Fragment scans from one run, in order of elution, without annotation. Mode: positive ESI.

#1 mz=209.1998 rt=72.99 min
minor (<25%)	139.1519 / 152.1969 / 153.1950 / 181.2072 / 182.2050
major (>25%)	149.0594 / 167.0229 / 191.0903

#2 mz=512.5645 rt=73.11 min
minor (<25%)	290.2697 / 339.3801 / 340.3834 / 356.3877 / 358.1766
major (>25%)	357.3906 / 358.3937

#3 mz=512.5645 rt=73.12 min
minor (<25%)	356.5171
major (>25%)	357.5121 / 358.4402

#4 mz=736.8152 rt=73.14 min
minor (<25%)	153.0116 / 167.1753 / 184.1928 / 195.1766 / 370.4098 / 371.4113 / 536.7828 / 538.7184 / 582.7816 / 680.9390 / 701.7708 / 718.0640
major (>25%)	719.2148 / 719.9105

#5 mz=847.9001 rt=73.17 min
minor (<25%)	521.6095 / 550.9888 / 551.6597 / 603.5939 / 773.8967 / 795.9747 / 812.9680 / 830.3455
major (>25%)	549.4557 / 575.5645 / 577.5850 / 813.9314 / 830.9867 / 831.8889

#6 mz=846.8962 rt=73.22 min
minor (<25%)	95.0849 / 97.1007 / 111.1167 / 123.1168 / 124.9991 / 177.9014 / 267.2670 / 298.9620 / 428.8539 / 529.6730 / 561.5104 / 575.5126 / 828.8857
major (>25%)	184.0727

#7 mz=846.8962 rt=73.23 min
minor (<25%)	184.0169 / 547.5444 / 549.4256 / 563.6969 / 564.6902 / 575.6340 / 589.6423 / 590.6873 / 661.6893 / 793.9145 / 828.3643
major (>25%)	811.9650 / 829.1327 / 829.9246

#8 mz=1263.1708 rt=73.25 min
minor (<25%)	636.6784 / 638.5642 / 652.6796 / 654.7886 / 1008.7564 / 1203.3528 / 1205.4823 / 1217.3320 / 1227.3326 / 1233.0819 / 1233.8953 / 1252.6143
major (>25%)	680.6829 / 1245.2192

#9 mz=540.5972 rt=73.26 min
minor (<25%)	282.3134 / 283.3176 / 284.3225 / 310.3470 / 311.3505 / 329.3589 / 330.3630 / 339.3802 / 340.3838 / 368.4137 / 386.4197
major (>25%)	300.3250 / 301.3281 / 302.3315

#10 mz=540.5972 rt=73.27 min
minor (<25%)	540.6022
major (>25%)	301.3733 / 302.3127

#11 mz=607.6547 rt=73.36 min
minor (<25%)	282.3146 / 296.3309 / 352.3929 / 588.6368 / 590.6603
major (>25%)	607.6553

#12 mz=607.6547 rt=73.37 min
minor (<25%)	591.7354
major (>25%)	590.7133

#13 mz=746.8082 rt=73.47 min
minor (<25%)	184.0861 / 340.3953 / 603.8499 / 605.7376 / 631.8184 / 648.7209 / 672.9212 / 686.8091 / 690.8746 / 710.8631 / 711.9404 / 730.9153
major (>25%)	728.8973 / 729.8707

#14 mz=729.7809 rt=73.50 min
minor (<25%)	435.5225 / 505.5532 / 519.6217 / 533.5762 / 547.6295 / 561.6756 / 575.6605 / 589.7418 / 603.7491 / 617.7772 / 645.6988 / 659.7498 / 673.8705
major (>25%)	711.8220

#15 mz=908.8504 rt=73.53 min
minor (<25%)	578.6153 / 580.6115 / 581.6155 / 605.6564 / 634.6801 / 636.8121 / 637.7659 / 891.9756
major (>25%)	579.6112 / 606.6462 / 607.6378 / 608.6376 / 609.6733 / 635.6664

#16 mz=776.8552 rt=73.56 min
minor (<25%)	153.1527 / 155.1663 / 167.1697 / 169.1236 / 181.1753 / 183.1479 / 195.2506 / 211.1810 / 300.3136 / 370.4064 / 758.1895
major (>25%)	759.7770

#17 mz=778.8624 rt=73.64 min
minor (<25%)	197.1998 / 356.4172 / 371.4445 / 372.4231 / 387.3233 / 389.4222 / 390.4451 / 392.4154 / 743.2026 / 743.8327 / 760.1508 / 762.4141
major (>25%)	761.7448

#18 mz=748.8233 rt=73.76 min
minor (<25%)	184.1077 / 272.2591 / 296.3605 / 300.3542 / 356.4033 / 364.2228 / 384.4669 / 385.3306 / 688.7828 / 690.7562 / 713.8202 / 715.0125
major (>25%)	730.8801 / 731.8434

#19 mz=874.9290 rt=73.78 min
minor (<25%)	575.5541 / 577.5530 / 601.5737 / 603.6113 / 618.6340 / 689.7112 / 781.9646 / 800.9156 / 821.9432 / 840.6173 / 856.3728 / 857.1495 / 857.9901
major (>25%)	839.9256

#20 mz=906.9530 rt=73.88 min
minor (<25%)	551.6290 / 577.6391 / 579.5917 / 606.5928 / 633.7590 / 635.6036 / 661.7212 / 842.0085 / 854.1117 / 872.0822 / 888.9896 / 889.9630
major (>25%)	605.5712 / 607.7086

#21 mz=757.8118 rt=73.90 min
minor (<25%)	407.4568 / 505.5350 / 519.5557 / 547.5930 / 575.6357 / 589.7015 / 603.7478 / 631.6880 / 645.7059 / 659.7880 / 673.8506 / 687.8232 / 701.8455
major (>25%)	739.8264

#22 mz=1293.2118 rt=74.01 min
minor (<25%)	667.4666 / 694.8019 / 708.7684 / 709.6865 / 1105.5492 / 1110.1277 / 1233.4203 / 1235.5746 / 1239.5381 / 1247.6532 / 1248.5625 / 1257.6930
major (>25%)	666.7145 / 1275.5095

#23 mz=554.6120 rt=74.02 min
minor (<25%)	282.3139 / 283.3194 / 284.3189 / 296.3307 / 297.3329 / 298.3362 / 339.3832 / 356.3874 / 522.5861 / 535.5989 / 536.6070
major (>25%)	357.3906 / 358.3939 / 554.6128

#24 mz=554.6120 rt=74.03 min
minor (<25%)	359.0528 / 399.4574 / 400.4552 / 535.6699 / 554.6182
major (>25%)	358.3984

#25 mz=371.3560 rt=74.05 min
major (>25%)	136.1448 / 148.1555 / 161.1484 / 162.1801 / 204.2271 / 234.2866 / 244.2260 / 245.2343 / 258.2388 / 259.2349 / 260.2545 / 261.2945 / 288.3053 / 289.2849

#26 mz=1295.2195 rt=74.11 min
minor (<25%)	734.8542 / 1219.5444 / 1276.7400
major (>25%)	666.8500 / 667.8625 / 692.7835 / 694.7075 / 1041.5011 / 1042.8872 / 1043.9987 / 1207.4966 / 1259.4940 / 1277.4738 / 1278.5382

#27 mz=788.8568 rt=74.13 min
minor (<25%)	95.0850 / 97.1008 / 109.1005 / 111.1163 / 123.1164 / 124.9992 / 151.1476 / 185.0767 / 186.0775 / 284.2939 / 340.3558 / 770.8378
major (>25%)	184.0727 / 788.8541

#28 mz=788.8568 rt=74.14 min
minor (<25%)	207.2421 / 520.6280 / 589.6978 / 603.7674 / 647.8583 / 690.9828 / 730.9573 / 746.9791 / 752.9743 / 753.9473 / 769.9776
major (>25%)	184.0663 / 770.9992 / 771.9660

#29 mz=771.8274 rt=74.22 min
minor (<25%)	337.3585 / 477.4603 / 505.5439 / 519.5554 / 547.5739 / 561.5886 / 575.7202 / 589.7003 / 603.7516 / 645.7553 / 687.8215 / 701.7549 / 715.8437
major (>25%)	753.8640

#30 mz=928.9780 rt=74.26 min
minor (<25%)	606.6995 / 630.6176 / 856.1455 / 857.8386 / 870.0214 / 872.2108 / 874.0438 / 877.0947 / 887.9884 / 894.1126 / 895.0232 / 911.1173
major (>25%)	912.0858 / 913.1423

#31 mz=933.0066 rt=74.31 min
minor (<25%)	577.5756 / 603.6869 / 605.6255 / 631.7057 / 633.6854 / 659.7316 / 661.7915 / 687.8446 / 858.1307 / 880.1035 / 914.3719
major (>25%)	898.0771 / 915.2506 / 916.1179

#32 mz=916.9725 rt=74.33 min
minor (<25%)	824.0370 / 838.0511 / 843.0655 / 863.9844 / 898.2802 / 899.1478
major (>25%)	882.0124 / 900.0317

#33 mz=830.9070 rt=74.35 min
minor (<25%)	184.0328 / 193.2395 / 284.3323 / 452.5063 / 578.6397 / 746.9134 / 772.9814 / 774.7847 / 789.0016 / 794.9733
major (>25%)	732.8585 / 796.0035 / 812.9004 / 813.9388

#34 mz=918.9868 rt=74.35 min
minor (<25%)	109.1001 / 296.3300 / 352.3928 / 356.3881 / 515.5846 / 590.6616 / 594.6541 / 606.6499 / 650.7176 / 662.7127 / 844.9448 / 866.1765 / 900.9977
major (>25%)	918.9930

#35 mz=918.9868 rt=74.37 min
minor (<25%)	591.4434 / 594.6802 / 619.6171 / 645.6061 / 647.6699 / 650.7763 / 673.7333 / 845.0085 / 855.9617 / 865.9990 / 900.1086 / 901.2678
major (>25%)	883.9431 / 901.9960

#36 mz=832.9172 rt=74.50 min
minor (<25%)	184.1348 / 342.4077 / 356.4219 / 520.6918 / 576.6384 / 590.8222 / 734.9495 / 797.9979
major (>25%)	815.0504 / 815.9473

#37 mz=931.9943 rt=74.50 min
minor (<25%)	246.0194 / 550.9427 / 598.2078
major (>25%)	95.0845 / 184.0731 / 189.1233 / 217.1218 / 303.7065 / 356.3899 / 606.5615 / 631.5659 / 632.5662 / 870.9402 / 913.9768

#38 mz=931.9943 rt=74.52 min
minor (<25%)	297.1745 / 325.3826 / 353.1507 / 409.4030 / 604.6567 / 632.7124 / 647.6360 / 876.0641 / 879.0251 / 896.1860 / 913.3263
major (>25%)	897.0718 / 914.3182 / 915.0792

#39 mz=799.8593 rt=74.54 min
minor (<25%)	519.5956 / 533.6995 / 547.5689 / 561.6867 / 589.6716 / 603.7512 / 617.7708 / 645.8376 / 659.8489 / 673.8739 / 687.8323 / 715.8727 / 729.8882
major (>25%)	781.9165

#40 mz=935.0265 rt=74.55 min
minor (<25%)	549.5923 / 577.6621 / 605.7627 / 633.7123 / 635.6201 / 661.7056 / 879.8343 / 882.1523 / 898.2800 / 899.1345 / 900.0732 / 915.6556 / 918.0526
major (>25%)	917.0925

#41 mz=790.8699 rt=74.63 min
minor (<25%)	184.0885 / 356.4349 / 521.7541 / 534.6970 / 552.6825 / 636.7983 / 649.7023 / 744.9261 / 756.9225 / 771.9620
major (>25%)	592.7854 / 605.5701 / 772.9731 / 773.9056

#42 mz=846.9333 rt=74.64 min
minor (<25%)	296.3308 / 352.3936 / 535.5997 / 562.6280 / 576.6442 / 591.6627 / 592.6657 / 594.6541 / 828.9258 / 829.9291 / 830.9328
major (>25%)	534.5969 / 590.6591 / 846.9355

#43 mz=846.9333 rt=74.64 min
minor (<25%)	562.8950 / 590.3901 / 830.1326
major (>25%)	534.7949 / 590.9958 / 829.1215

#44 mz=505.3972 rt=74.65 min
minor (<25%)	169.1424 / 291.2268 / 295.3186 / 311.3551 / 349.0951 / 364.6652 / 365.3602 / 392.7295 / 406.4380 / 430.2474 / 445.4164 / 489.5250
major (>25%)	487.4982 / 488.5313

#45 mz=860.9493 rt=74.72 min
minor (<25%)	97.1007 / 98.9842 / 111.1167 / 124.9993 / 185.0763 / 281.2480 / 300.3264 / 352.3586 / 370.3638 / 548.6146 / 828.1690 / 842.9139
major (>25%)	184.0728 / 860.9366

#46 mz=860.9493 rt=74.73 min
minor (<25%)	183.1912 / 184.1170 / 197.1672 / 211.2041 / 253.2790 / 267.3115 / 300.3540 / 548.6626 / 561.6432 / 576.6653 / 577.6974 / 842.4553
major (>25%)	843.3190 / 844.0200

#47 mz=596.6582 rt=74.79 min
minor (<25%)	596.6627
major (>25%)	356.5064 / 357.4642 / 358.4103

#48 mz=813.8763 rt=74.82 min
minor (<25%)	184.0819 / 421.4805 / 519.6916 / 547.6696 / 561.7690 / 589.7320 / 603.7578 / 631.7458 / 645.7763 / 673.9305 / 729.9216 / 743.9896 / 757.9931
major (>25%)	795.9608

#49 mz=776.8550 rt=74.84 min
minor (<25%)	184.1495 / 272.2277 / 352.3173 / 370.3255 / 390.4251 / 392.4073 / 580.7315 / 608.7973 / 622.7928 / 646.7690 / 647.8066 / 664.8817 / 758.9366
major (>25%)	759.9448

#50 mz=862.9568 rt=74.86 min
minor (<25%)	183.1570 / 370.3701 / 371.4246 / 372.4005 / 563.6612 / 577.6656 / 589.6745 / 591.6584 / 843.3827 / 844.3727 / 846.4685
major (>25%)	845.7845

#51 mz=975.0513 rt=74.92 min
minor (<25%)	652.6454 / 661.6212 / 689.8403 / 718.9093 / 762.6342 / 887.5870 / 899.1196 / 919.1037 / 920.1230 / 921.9927 / 939.4655
major (>25%)	940.2444 / 957.1222 / 958.1429

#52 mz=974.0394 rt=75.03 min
minor (<25%)	217.2576 / 648.0101 / 650.7224 / 651.7571 / 665.7837 / 686.7910 / 844.0260 / 918.1918 / 921.1080 / 932.0574 / 955.4742
major (>25%)	938.9863 / 956.2270 / 957.1639

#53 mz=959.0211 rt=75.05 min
minor (<25%)	866.0810 / 885.1108 / 906.0921 / 923.4983 / 940.1311 / 941.1936
major (>25%)	924.1248 / 942.1142

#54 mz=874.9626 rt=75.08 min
minor (<25%)	562.7473 / 575.5977 / 577.5753 / 578.7911 / 590.6834 / 591.8011 / 601.5789 / 603.5955 / 618.7425 / 689.6323 / 839.9335 / 856.0811
major (>25%)	857.1431 / 857.9908

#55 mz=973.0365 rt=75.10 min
minor (<25%)	632.9218 / 650.8231 / 673.6532 / 899.1419 / 913.0792 / 917.1354 / 920.1024 / 927.1678 / 931.3504 / 939.1514
major (>25%)	664.8477 / 937.9874 / 955.1152 / 956.1550

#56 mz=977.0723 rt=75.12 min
minor (<25%)	577.6778 / 651.6038 / 677.7025 / 865.7767 / 877.1953 / 907.0177 / 917.1986 / 921.1028 / 921.9249 / 924.2189 / 941.0261 / 942.0805 / 960.1699
major (>25%)	959.1099

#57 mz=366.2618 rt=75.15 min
minor (<25%)	123.1201 / 156.1432 / 232.2899 / 233.1056 / 255.1826 / 300.2187 / 311.3324 / 321.3529 / 322.3656 / 331.3991 / 349.2752
major (>25%)	309.0494 / 340.1638 / 348.2834

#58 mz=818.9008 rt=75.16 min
minor (<25%)	184.0501 / 328.3898 / 496.5789 / 547.6996 / 563.7634 / 580.6762 / 622.6660 / 633.7909 / 664.9117 / 772.9462 / 783.8181 / 790.7465 / 800.9509
major (>25%)	801.9406

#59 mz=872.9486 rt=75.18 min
minor (<25%)	184.1051 / 368.3994 / 575.5368 / 599.5543 / 687.7246 / 774.9416 / 789.0290 / 816.9901 / 830.7983 / 836.9933 / 837.9761 / 838.9168
major (>25%)	854.9614 / 855.9644

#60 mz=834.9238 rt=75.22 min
minor (<25%)	181.2348 / 185.0757 / 261.7733 / 291.9234 / 338.3782 / 356.3893 / 451.9901 / 576.6444 / 620.6660 / 662.7169 / 663.9399 / 668.4372 / 764.0034
major (>25%)	184.0727

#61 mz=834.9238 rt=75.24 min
minor (<25%)	184.1430 / 338.3680 / 356.3103 / 474.4327 / 535.4249 / 538.6727 / 563.5419 / 578.6232 / 638.6835 / 662.9095 / 774.8413
major (>25%)	680.7759 / 817.1721 / 817.9583

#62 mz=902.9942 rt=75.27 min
minor (<25%)	169.2189 / 197.1662 / 239.2797 / 370.4528 / 575.7076 / 601.7029 / 602.6276 / 605.7684 / 631.7058 / 868.0421 / 884.2402
major (>25%)	603.6633 / 885.4510 / 886.1006

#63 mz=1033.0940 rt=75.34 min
minor (<25%)	732.7935 / 970.2334 / 997.1375 / 1017.4982
major (>25%)	731.8287 / 761.5489 / 949.9773 / 968.1035 / 980.0781 / 984.0667 / 998.1643 / 999.9794 / 1015.0591 / 1016.0511

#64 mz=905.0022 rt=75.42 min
minor (<25%)	197.1964 / 211.2516 / 371.3864 / 577.6385 / 603.5340 / 604.7605 / 605.6219 / 607.6748 / 631.6982 / 633.7407 / 842.2292 / 886.3644 / 888.5929
major (>25%)	887.8447

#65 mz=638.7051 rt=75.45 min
minor (<25%)	619.7794 / 620.7957
major (>25%)	357.4396 / 358.4264

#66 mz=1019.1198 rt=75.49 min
minor (<25%)	579.6204 / 607.7298 / 633.7087 / 689.7367 / 691.7343 / 963.9647 / 983.4507 / 984.1903 / 1002.2437
major (>25%)	605.6246 / 717.7510 / 719.7568 / 745.8967 / 1001.2076

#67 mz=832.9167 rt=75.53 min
minor (<25%)	272.2626 / 355.2211 / 561.6130 / 590.7116 / 594.7567 / 618.7581 / 647.7640 / 678.8676 / 787.0021 / 798.0544 / 799.1488
major (>25%)	184.0855 / 814.9711 / 816.0208

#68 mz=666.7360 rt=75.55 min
minor (<25%)	338.3769 / 339.3804 / 352.3929 / 354.3993 / 356.3877 / 357.3907 / 647.7240 / 648.7280
major (>25%)	353.3962 / 666.7376

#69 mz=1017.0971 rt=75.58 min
minor (<25%)	596.7429 / 605.7421 / 689.8435 / 716.0178 / 717.9091 / 732.0399 / 941.2952 / 954.2559 / 962.1882 / 981.6271
major (>25%)	964.1127 / 982.3201 / 999.2384 / 1000.2157

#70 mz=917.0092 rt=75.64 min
minor (<25%)	295.3103 / 300.3384 / 308.9321 / 605.8397 / 617.8000 / 633.8814 / 647.8688 / 731.9402 / 819.0292 / 881.1304 / 882.0627 / 898.3729
major (>25%)	899.2686 / 900.0527

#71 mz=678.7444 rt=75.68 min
minor (<25%)	282.3069 / 310.3567 / 328.3670 / 340.4097 / 356.4220 / 506.5392 / 520.6910 / 524.7675 / 548.7571 / 590.7866 / 660.9027 / 661.6418
major (>25%)	272.3276 / 300.3234

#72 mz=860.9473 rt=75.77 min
minor (<25%)	97.1008 / 111.1157 / 124.9992 / 185.0764 / 186.0769 / 282.3130 / 300.3246 / 304.8451 / 356.3878 / 376.3579 / 451.0213 / 669.5582 / 860.9573
major (>25%)	184.0728

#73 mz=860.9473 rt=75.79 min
minor (<25%)	184.0717 / 300.3569 / 576.7271 / 580.8553 / 815.0436 / 842.3365 / 844.4999
major (>25%)	843.8705

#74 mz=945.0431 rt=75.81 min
minor (<25%)	211.1687 / 239.2789 / 281.1988 / 646.8903 / 885.2212 / 887.2949 / 892.1474 / 903.1666 / 909.3250 / 910.2236 / 913.2101 / 926.3399
major (>25%)	927.4346 / 928.1704

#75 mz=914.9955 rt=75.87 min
minor (<25%)	578.7582 / 579.7603 / 634.7698 / 816.9911 / 831.0086 / 856.9590 / 859.0367 / 870.9951 / 872.8886 / 879.3233 / 880.0494 / 885.0052
major (>25%)	897.0133 / 898.0290

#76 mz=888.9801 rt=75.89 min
minor (<25%)	183.9541 / 300.3574 / 338.3800 / 356.4387 / 589.7419 / 603.6813 / 621.6643 / 734.8657 / 829.1128 / 843.1806 / 854.0417 / 855.1660 / 870.9433
major (>25%)	871.9781

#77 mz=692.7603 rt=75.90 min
minor (<25%)	282.3149 / 286.3097 / 300.3253 / 328.3565 / 338.3777 / 352.3930 / 370.4038 / 380.4240 / 412.4502 / 454.4975 / 538.5906 / 674.7516 / 675.7557
major (>25%)	692.7626

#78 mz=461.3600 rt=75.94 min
minor (<25%)	83.1151 / 149.0539 / 167.1166 / 417.4480 / 443.3671 / 444.3155 / 445.2242 / 453.4344
major (>25%)	99.1219 / 141.0899 / 289.0828 / 303.1250 / 307.2362 / 321.3224

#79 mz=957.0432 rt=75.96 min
minor (<25%)	690.9067 / 774.9877 / 831.0648 / 859.0030 / 873.1214 / 899.1097 / 901.1971 / 915.1740 / 921.2669 / 925.2704 / 938.3902
major (>25%)	922.1279 / 939.1651 / 940.1111

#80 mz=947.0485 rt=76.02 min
minor (<25%)	197.2316 / 198.2367 / 211.0883 / 225.2148 / 323.8505 / 647.7603 / 884.1176 / 928.0468 / 930.7090 / 938.0701
major (>25%)	929.1489 / 930.0318

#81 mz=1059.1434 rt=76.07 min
minor (<25%)	733.8472 / 759.8699 / 762.0065 / 805.8367 / 807.1616 / 983.3624 / 984.1650 / 1001.3914 / 1003.1569 / 1023.2711
major (>25%)	1006.1859 / 1024.2477 / 1041.2775 / 1042.1929

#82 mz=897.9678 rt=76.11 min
minor (<25%)	421.4346 / 589.7322 / 603.7158 / 617.7896 / 645.8485 / 659.7539 / 729.9377 / 771.9603 / 785.9673 / 814.0223 / 828.0574 / 842.0933 / 880.9094
major (>25%)	880.0688

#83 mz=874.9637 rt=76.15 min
minor (<25%)	183.9354 / 562.7047 / 575.6489 / 576.5925 / 577.6896 / 590.8962 / 591.7314 / 601.7021 / 603.6671 / 618.8486 / 689.8406 / 829.0509
major (>25%)	857.0642 / 858.0204

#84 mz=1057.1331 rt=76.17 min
minor (<25%)	549.5316 / 782.2689 / 789.0186 / 805.7051 / 983.3505 / 997.6592 / 999.3362 / 1004.1673 / 1021.2193 / 1025.3571 / 1029.3718
major (>25%)	1022.2717 / 1039.3760 / 1040.2889

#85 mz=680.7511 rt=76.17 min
minor (<25%)	338.3771 / 339.3810
major (>25%)	356.3880 / 357.3909 / 358.3940

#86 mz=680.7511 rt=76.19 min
minor (<25%)	359.1112
major (>25%)	358.4261

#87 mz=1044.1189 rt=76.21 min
minor (<25%)	773.8261 / 891.0049 / 916.2003 / 952.0842 / 971.0913 / 982.3204 / 989.1255 / 992.1981 / 1007.3333 / 1008.7692 / 1027.2662 / 1029.1603
major (>25%)	1010.0923 / 1028.1781

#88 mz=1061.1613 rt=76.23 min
minor (<25%)	381.4196 / 675.7639 / 703.7643 / 787.7903 / 964.0492 / 1005.6148 / 1006.2275 / 1008.1479 / 1025.2057 / 1026.2168 / 1042.0521 / 1044.2119 / 1061.1754
major (>25%)	1043.2136

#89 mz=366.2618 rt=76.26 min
minor (<25%)	178.1718 / 197.0379 / 240.2435 / 255.0009 / 279.2576 / 306.3414 / 321.3239 / 322.2777 / 330.3874 / 348.2387 / 350.0340
major (>25%)	309.1329 / 340.0327 / 349.2064

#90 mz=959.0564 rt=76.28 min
minor (<25%)	225.2707 / 295.3184 / 370.4179 / 603.5902 / 631.7136 / 659.7347 / 687.7486 / 860.1821 / 861.0878 / 899.0996 / 923.9072 / 940.5827
major (>25%)	941.3284 / 942.0810

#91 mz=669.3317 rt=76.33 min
minor (<25%)	181.2279 / 235.1780 / 277.2819 / 295.9235 / 309.1964 / 340.0721 / 552.6699 / 583.6478 / 625.6077 / 650.8551 / 652.9008 / 654.7819
major (>25%)	295.2809 / 652.1668

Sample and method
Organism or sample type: Homo sapiens
Mass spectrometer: LTQ Orbitrap Velos
Time: 0 h
Method: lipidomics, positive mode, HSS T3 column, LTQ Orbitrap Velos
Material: primary human microvascular endothelial cells
Extract: MPLEx chloroform phase (lipids)
Treatment: icMERS-CoV infection
Study: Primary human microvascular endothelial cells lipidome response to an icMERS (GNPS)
